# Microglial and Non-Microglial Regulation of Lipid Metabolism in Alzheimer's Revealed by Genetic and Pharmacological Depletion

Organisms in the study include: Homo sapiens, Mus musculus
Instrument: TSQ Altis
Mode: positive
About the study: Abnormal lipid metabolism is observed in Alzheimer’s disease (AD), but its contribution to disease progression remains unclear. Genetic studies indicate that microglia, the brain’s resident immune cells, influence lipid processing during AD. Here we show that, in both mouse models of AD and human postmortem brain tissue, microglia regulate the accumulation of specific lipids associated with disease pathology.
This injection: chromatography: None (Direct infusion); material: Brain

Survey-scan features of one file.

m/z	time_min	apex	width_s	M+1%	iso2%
673.0	5.94	3.9e5	7	-	-
644.9	5.94	3.6e5	10	-	-
729.8	5.94	3.2e5	10	-	-
986.2	5.94	3.1e5	7	-	-
713.9	5.95	4.5e5	15	-	-
952.8	5.95	3.5e5	14	-	-
805.8	5.95	3.5e5	6	-	-
916.0	5.95	3.2e5	6	-	-
836.1	5.95	2.9e5	4	-	-
880.1	5.97	4.1e5	7	-	-
847.1	5.97	3.8e5	10	-	-
664.8	5.97	3.6e5	12	-	-
987.5	5.97	3.6e5	31	-	-
701.9	5.97	3.5e5	8	-	-
923.7	5.97	3.1e5	21	-	-
677.9	5.97	2.9e5	10	-	-
685.9	5.97	2.5e5	9	-	-
927.2	5.97	2.2e5	6	-	-
823.2	5.98	3.9e5	10	-	-
613.1	5.98	3.9e5	14	-	-
887.0	5.98	3.7e5	34	-	-
659.0	5.98	3.7e5	15	-	-
875.7	5.98	3.5e5	6	-	-
995.7	5.98	3.1e5	18	-	-
883.4	5.99	3.4e5	10	-	-
745.6	6.01	4.5e5	34	-	-
942.8	6.01	4.5e5	18	-	-
657.4	6.01	4.4e5	14	-	-
952.0	6.01	3.0e5	15	-	-
969.4	6.01	3.0e5	28	-	-
665.3	6.01	2.6e5	11	-	-
744.2	6.01	2.5e5	6	-	-
730.9	6.02	4.0e5	7	-	-
915.1	6.02	3.9e5	17	-	-
967.9	6.02	3.8e5	38	-	-
998.0	6.02	3.5e5	22	-	-
973.4	6.02	3.5e5	46	-	-
874.4	6.03	4.3e5	6	-	-
970.4	6.03	3.8e5	16	-	-
829.0	6.03	3.6e5	10	-	-
991.2	6.03	3.4e5	30	-	-
967.5	6.05	4.5e5	18	-	-
968.3	6.05	4.5e5	21	-	-
922.8	6.05	4.2e5	27	-	-
648.9	6.05	4.0e5	17	-	-
898.0	6.05	4.0e5	27	-	-
703.0	6.05	3.4e5	8	-	-
993.0	6.05	2.9e5	12	-	-
988.0	6.05	2.8e5	14	-	-
935.9	6.05	2.7e5	5	-	-
990.0	6.05	2.6e5	6	-	-
778.7	6.06	4.5e5	5	-	-
666.7	6.06	4.5e5	26	-	-
871.9	6.06	4.4e5	14	-	-
619.9	6.06	4.0e5	30	-	-
913.7	6.06	3.9e5	33	85	-
954.1	6.06	3.5e5	26	-	-
936.4	6.06	3.4e5	25	78	-
884.1	6.06	3.2e5	15	-	-
972.3	6.07	3.6e5	14	-	-
908.1	6.07	3.3e5	18	-	-
904.8	6.09	4.5e5	7	-	-
749.8	6.09	4.3e5	6	-	-
974.5	6.09	3.9e5	30	-	-
852.9	6.09	3.9e5	12	-	-
888.8	6.09	3.8e5	14	-	-
747.9	6.09	3.8e5	22	-	-
924.1	6.09	3.6e5	42	-	-
939.5	6.09	3.5e5	5	-	-
867.2	6.09	3.5e5	18	-	-
885.8	6.09	3.3e5	6	-	-
979.3	6.09	3.2e5	11	-	-
950.1	6.09	3.0e5	32	-	-
994.4	6.09	2.9e5	16	-	-
654.5	6.10	3.1e5	6	-	-
896.2	6.10	2.8e5	9	-	-
827.8	6.11	4.2e5	12	-	-
932.5	6.11	4.0e5	63	-	-
844.3	6.11	3.9e5	6	-	-
921.9	6.11	3.8e5	11	-	-
726.7	6.11	3.5e5	7	-	-
911.1	6.11	3.4e5	33	-	-
965.5	6.11	3.2e5	18	-	-
914.2	6.11	2.7e5	6	-	-
944.2	6.11	2.6e5	5	-	-
869.0	6.13	3.9e5	27	-	-
690.8	6.13	3.9e5	22	-	-
653.8	6.13	3.8e5	4	-	-
860.0	6.13	3.4e5	12	-	-
956.7	6.13	3.3e5	64	-	-
885.2	6.14	3.3e5	10	-	-
986.1	6.14	3.1e5	6	-	-
883.6	6.15	4.1e5	51	-	-
923.5	6.15	4.0e5	10	-	-
826.9	6.15	3.9e5	18	-	-
996.8	6.15	3.2e5	15	-	-
862.9	6.15	2.9e5	6	-	-
992.0	6.17	3.7e5	37	-	-
936.9	6.17	3.6e5	31	-	-
709.2	6.17	3.4e5	11	-	-
